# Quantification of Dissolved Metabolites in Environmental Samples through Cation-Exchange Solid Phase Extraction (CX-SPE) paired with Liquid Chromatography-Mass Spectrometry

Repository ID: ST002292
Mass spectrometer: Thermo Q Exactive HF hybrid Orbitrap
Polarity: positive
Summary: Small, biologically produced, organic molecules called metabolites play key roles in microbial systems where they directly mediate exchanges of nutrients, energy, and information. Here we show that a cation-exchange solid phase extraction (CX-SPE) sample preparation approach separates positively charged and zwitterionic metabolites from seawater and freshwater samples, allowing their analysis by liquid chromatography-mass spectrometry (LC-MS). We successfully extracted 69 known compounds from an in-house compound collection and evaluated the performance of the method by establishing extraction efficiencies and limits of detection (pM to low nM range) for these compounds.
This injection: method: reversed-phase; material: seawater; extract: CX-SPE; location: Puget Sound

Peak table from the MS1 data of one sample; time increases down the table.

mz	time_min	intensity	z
367.027	1.36	4.2e5	1
326.001	1.36	3.3e5	-
279.995	1.36	2.7e5	-
378.021	1.36	2.2e5	-
673.051	1.36	2.0e5	1
235.075	1.36	2.0e5	-
327.039	1.36	1.7e5	-
223.004	1.36	1.2e5	-
501.992	1.36	1.2e5	-
267.134	1.36	1.2e5	-
268.154	1.36	1.0e5	-
423.018	1.36	9.3e4	-
381.992	1.36	8.1e4	-
334.998	1.36	8.0e4	-
169.086	1.36	6.8e4	-
238.969	1.36	6.8e4	-
890.092	1.36	6.7e4	-
295.968	1.36	6.6e4	-
353.039	1.36	6.5e4	-
150.085	1.37	2.5e5	-
155.045	1.37	1.5e5	-
323.055	1.37	1.5e5	-
183.102	1.37	1.4e5	-
222.076	1.37	1.3e5	-
353.997	1.37	1.2e5	-
673.582	1.37	8.9e4	2
481.059	1.37	8.2e4	-
330.981	1.37	6.4e4	-
312.012	1.37	2.7e5	-
300.509	1.37	1.4e5	-
493.078	1.37	1.3e5	-
671.104	1.37	1.2e5	2
142.080	1.37	1.1e5	-
252.144	1.37	9.9e4	-
293.000	1.37	9.5e4	-
229.073	1.37	7.2e4	-
157.086	1.38	1.1e5	-
164.071	1.38	6.7e4	-
211.115	1.38	1.4e5	-
99.081	1.38	1.0e5	-
157.050	1.38	9.2e4	-
265.118	1.38	6.7e4	-
97.040	1.39	1.4e5	-
229.155	1.39	1.4e5	-
394.989	1.39	9.6e4	-
332.999	1.39	1.9e5	-
117.023	1.39	1.3e5	-
262.165	1.39	8.1e4	-
143.002	1.39	7.8e4	-
307.129	1.39	6.4e4	-
143.070	1.40	1.4e5	-
137.060	1.40	1.2e5	-
135.081	1.40	7.5e4	-
196.060	1.40	6.5e4	-
185.081	1.40	6.2e4	-
113.060	1.40	3.9e5	-
101.060	1.40	2.0e5	-
237.124	1.40	1.4e5	-
134.036	1.40	8.7e4	-
295.129	1.40	8.6e4	-
129.055	1.40	7.8e4	-
173.081	1.41	2.1e5	-
127.039	1.41	1.7e5	-
153.066	1.41	1.5e5	-
154.086	1.41	1.4e5	-
110.522	1.41	1.1e5	-
195.077	1.41	1.1e5	-
247.075	1.41	1.0e5	-
306.080	1.41	9.5e4	-
327.033	1.42	1.1e5	-
227.066	1.42	1.1e5	-
226.039	1.42	9.0e4	-
214.905	1.42	8.2e4	-
228.032	1.42	8.0e4	-
99.014	1.42	7.8e4	-
237.087	1.42	7.1e4	-
350.012	1.42	2.6e5	-
368.059	1.42	8.8e4	-
249.124	1.42	8.6e4	-
178.050	1.42	7.2e4	-
391.039	1.43	2.2e5	-
167.082	1.43	7.5e4	-
352.028	1.44	4.0e5	-
231.170	1.44	2.7e5	-
368.000	1.44	1.5e5	-
182.056	1.44	1.4e5	-
128.071	1.44	1.3e5	-
368.023	1.44	1.1e5	-
365.985	1.44	9.2e4	-
329.012	1.44	9.2e4	-
393.054	1.44	2.7e5	1
127.075	1.44	1.2e5	-
99.014	1.44	9.5e4	-
311.001	1.44	7.8e4	-
227.139	1.45	1.5e5	-
194.081	1.45	1.1e5	-
370.038	1.45	1.2e5	-
160.133	1.45	1.0e5	-
157.086	1.45	9.2e4	-
102.533	1.45	6.6e4	-
162.055	1.46	1.3e5	-
126.055	1.46	1.3e5	-
110.522	1.46	1.3e5	-
145.018	1.46	8.0e4	-
180.066	1.47	9.8e4	-
213.087	1.47	6.4e4	-
273.054	1.47	8.1e4	-
130.065	1.48	1.6e5	-
173.129	1.48	1.3e5	-
155.118	1.48	4.4e5	1
208.133	1.48	1.8e5	-
142.080	1.48	8.9e4	-
214.254	1.48	6.8e4	-
127.076	1.49	3.8e5	-
128.107	1.49	2.8e5	-
171.065	1.49	9.7e4	-
110.522	1.49	1.6e5	-
151.087	1.49	8.8e4	-
146.118	1.49	8.6e4	-
230.946	1.49	6.3e4	-
99.014	1.50	8.5e4	-
127.050	1.50	7.2e4	-
192.102	1.50	7.0e4	-
253.118	1.51	1.0e5	-
169.050	1.51	8.7e4	-
184.072	1.51	1.1e5	-
97.515	1.51	8.7e4	-
210.149	1.51	6.2e4	-
128.951	1.52	3.5e5	-
158.118	1.52	3.0e5	-
99.014	1.52	8.8e4	-
183.989	1.52	7.2e4	-
170.118	1.53	2.6e5	-
197.100	1.53	1.6e5	-
176.034	1.53	9.4e4	-
180.990	1.53	8.5e4	-
166.080	1.53	7.9e4	-
185.117	1.53	7.9e4	-
224.186	1.53	7.8e4	-
169.086	1.53	7.4e4	-
179.128	1.53	1.4e5	-
148.039	1.53	1.3e5	-
224.128	1.53	1.3e5	-
223.108	1.53	1.1e5	-
112.040	1.53	6.7e4	-
195.959	1.54	9.3e4	-
141.066	1.54	6.9e4	-
236.985	1.54	6.9e4	-
260.002	1.55	7.3e4	-
110.522	1.55	1.5e5	-
147.102	1.55	9.3e4	-
233.070	1.56	1.1e5	-
123.555	1.56	8.7e4	-
131.107	1.57	3.3e5	-
141.091	1.57	3.1e5	-
218.975	1.57	2.2e5	-
166.144	1.57	1.7e5	-
117.091	1.57	1.7e5	-
135.062	1.57	9.6e4	-
187.097	1.57	8.0e4	-
214.905	1.57	7.5e4	-
130.008	1.58	3.8e5	-
232.154	1.58	1.4e5	-
204.123	1.58	9.8e4	-
176.107	1.58	7.6e4	-
238.144	1.58	6.3e4	-
136.076	1.58	4.5e5	1
230.139	1.58	2.0e5	-
113.096	1.58	1.8e5	-
127.075	1.58	1.5e5	-
173.129	1.58	9.7e4	-
214.254	1.58	7.9e4	-
167.107	1.59	2.1e5	1
99.014	1.59	7.6e4	-
154.123	1.59	6.9e4	-
165.102	1.59	6.5e4	-
212.128	1.59	1.5e5	-
185.117	1.59	8.7e4	-
249.029	1.60	3.0e5	-
253.967	1.60	1.4e5	-
245.186	1.60	3.8e5	1
248.186	1.60	1.6e5	-
225.110	1.61	1.3e5	-
231.170	1.61	3.5e5	1
292.155	1.61	6.8e4	-
167.045	1.62	1.7e5	-
96.081	1.62	8.1e4	-
115.089	1.62	7.0e4	-
110.060	1.62	2.8e5	-
138.091	1.62	2.4e5	-
161.065	1.63	8.3e4	-
245.023	1.63	6.5e4	-
110.522	1.63	1.3e5	-
159.149	1.63	1.2e5	-
198.149	1.63	1.1e5	-
213.924	1.63	1.0e5	-
183.988	1.63	6.7e4	-
327.174	1.63	6.3e4	-
216.096	1.64	2.9e5	-
306.160	1.65	1.9e5	-
218.139	1.65	1.8e5	-
131.930	1.65	8.3e4	-
386.036	1.65	7.4e4	-
188.563	1.65	2.2e5	-
237.123	1.65	1.6e5	-
214.905	1.65	8.8e4	-
337.017	1.65	6.5e4	-
213.279	1.66	9.8e4	-
168.565	1.66	9.1e4	-
342.212	1.66	1.4e5	-
314.181	1.67	3.4e5	1
115.076	1.67	4.4e5	1
351.032	1.67	3.2e5	1
319.137	1.67	1.5e5	-
297.154	1.67	1.1e5	-
214.905	1.67	8.5e4	-
185.559	1.67	6.6e4	-
392.059	1.68	2.8e5	1
369.043	1.68	1.5e5	-
367.005	1.68	1.1e5	-
363.009	1.68	7.7e4	-
267.134	1.68	7.6e4	-
129.091	1.69	1.3e5	-
236.186	1.69	8.2e4	-
180.066	1.69	7.1e4	-
195.121	1.69	6.9e4	-
213.110	1.69	1.2e5	-
298.042	1.69	8.9e4	-
111.044	1.70	2.5e5	-
139.075	1.70	1.3e5	-
191.128	1.70	6.7e4	-
316.053	1.71	1.2e5	-
258.170	1.72	2.9e5	1
190.144	1.72	2.3e5	-
111.056	1.72	1.1e5	-
213.924	1.73	1.0e5	-
110.522	1.73	1.3e5	-
170.118	1.74	2.2e5	-
184.133	1.74	1.5e5	-
160.133	1.74	8.1e4	-
114.074	1.74	8.0e4	-
214.254	1.74	7.6e4	-
281.150	1.74	6.3e4	-
188.128	1.75	1.3e5	-
142.123	1.75	1.0e5	-
168.102	1.75	7.0e4	-
177.552	1.75	6.6e4	-
127.076	1.75	9.4e4	-
249.087	1.76	2.7e5	1
110.522	1.76	1.2e5	-
238.201	1.76	2.8e5	1
125.060	1.76	2.8e5	-
193.144	1.76	2.3e5	1
222.884	1.76	6.4e4	-
223.957	1.77	1.3e5	-
165.018	1.78	1.8e5	-
99.014	1.78	9.8e4	-
110.522	1.79	1.3e5	-
211.957	1.79	8.7e4	-
197.129	1.79	1.5e5	-
204.123	1.79	7.5e4	-
113.096	1.80	7.8e4	-
169.086	1.80	1.4e5	-
127.076	1.80	1.3e5	-
232.154	1.80	1.2e5	-
130.159	1.81	1.4e5	-
117.103	1.82	2.5e5	-
214.905	1.82	8.8e4	-
151.074	1.82	7.4e4	-
111.081	1.82	4.2e5	1
150.055	1.82	7.0e4	-
121.029	1.83	1.1e5	-
151.075	1.83	8.0e4	-
99.014	1.85	8.3e4	-
112.076	1.86	4.5e5	1
224.128	1.86	1.1e5	-
246.170	1.87	4.0e5	1
218.139	1.87	1.2e5	-
163.039	1.88	1.0e5	-
140.071	1.88	8.9e4	-
99.014	1.89	8.7e4	-
214.905	1.89	8.1e4	-
116.107	1.90	2.9e5	-
351.032	1.90	1.9e5	-
392.059	1.90	1.8e5	-
369.043	1.90	1.0e5	-
171.102	1.90	8.2e4	-
367.005	1.90	6.3e4	-
110.522	1.92	1.4e5	-
157.086	1.93	1.2e5	-
210.113	1.93	7.5e4	-
160.030	1.93	7.8e4	-
183.989	1.93	7.1e4	-
102.533	1.93	6.6e4	-
148.523	1.94	8.4e4	-
165.091	1.94	1.3e5	-
99.081	1.94	7.2e4	-
131.118	1.95	1.3e5	-
366.043	1.95	1.1e5	-
407.070	1.96	7.8e4	-
127.076	1.97	1.4e5	-
201.124	1.97	9.4e4	-
137.107	1.98	1.0e5	-
227.175	1.99	3.3e5	1
203.139	1.99	1.7e5	-
152.071	1.99	1.6e5	-
155.070	2.00	8.7e4	-
223.097	2.00	7.9e4	-
178.050	2.01	1.0e5	-
121.029	2.01	1.0e5	-
198.149	2.01	9.9e4	-
141.518	2.02	8.7e4	-
145.563	2.02	8.4e4	-
287.034	2.02	8.3e4	-
190.098	2.02	6.7e4	-
264.018	2.02	6.7e4	-
129.091	2.03	3.4e5	-
167.034	2.03	2.6e5	-
142.552	2.03	1.2e5	-
140.071	2.03	9.7e4	-
164.534	2.03	9.4e4	-
132.513	2.03	8.3e4	-
102.533	2.03	6.9e4	-
154.060	2.03	2.5e5	-
165.568	2.03	1.8e5	-
253.055	2.03	1.2e5	-
134.055	2.03	6.4e4	-
170.105	2.04	3.0e5	1
152.095	2.04	2.7e5	1
144.021	2.04	2.1e5	-
153.026	2.04	1.5e5	-
145.055	2.04	1.5e5	-
139.092	2.04	1.5e5	-
294.081	2.04	1.2e5	-
271.065	2.04	6.5e4	-
187.144	2.04	1.8e5	-
190.078	2.04	1.8e5	-
155.529	2.04	1.5e5	-
132.075	2.04	7.5e4	-
123.097	2.04	7.3e4	-
246.008	2.05	1.5e5	-
153.557	2.05	6.2e4	-
199.094	2.05	1.7e5	-
154.050	2.05	8.9e4	-
113.097	2.05	7.8e4	-
177.112	2.05	6.4e4	-
110.522	2.06	1.3e5	-
101.060	2.07	1.8e5	-
263.103	2.07	8.3e4	-
99.014	2.07	9.1e4	-
151.075	2.08	8.8e4	-
110.522	2.09	1.4e5	-
142.047	2.10	1.8e5	-
350.187	2.10	1.3e5	-
365.158	2.10	8.2e4	-
119.031	2.10	7.0e4	-
171.102	2.10	6.8e4	-
130.539	2.11	2.0e5	-
247.039	2.11	9.4e4	-
139.982	2.12	1.1e5	-
136.076	2.13	2.0e5	-
110.522	2.13	1.4e5	-
141.047	2.14	7.3e4	-
137.071	2.14	7.0e4	-
358.208	2.16	2.5e5	1
208.133	2.16	1.1e5	-
386.239	2.16	6.6e4	-
363.163	2.16	7.6e4	-
151.091	2.17	8.8e4	-
214.905	2.18	8.0e4	-
99.014	2.21	8.6e4	-
272.233	2.22	9.0e4	-
249.157	2.22	9.3e4	-
159.149	2.23	9.6e4	-
214.905	2.23	8.2e4	-
162.058	2.25	9.2e4	-
126.092	2.25	6.8e4	-
110.522	2.26	1.3e5	-
160.076	2.28	9.0e4	-
187.144	2.28	6.5e4	-
174.113	2.29	9.8e4	-
156.102	2.29	8.2e4	-
189.066	2.29	7.7e4	-
110.522	2.31	1.4e5	-
245.186	2.31	2.9e5	1
168.066	2.31	7.2e4	-
140.071	2.31	6.5e4	-
99.014	2.32	8.5e4	-
188.564	2.33	2.1e5	-
406.042	2.33	6.4e4	-
171.102	2.33	2.4e5	1
129.052	2.33	1.7e5	-
214.905	2.34	8.5e4	-
151.092	2.36	3.2e5	1
197.097	2.36	2.5e5	-
179.086	2.37	1.0e5	-
232.928	2.37	7.3e4	-
150.014	2.37	3.1e5	-
188.564	2.37	2.0e5	-
110.522	2.37	1.5e5	-
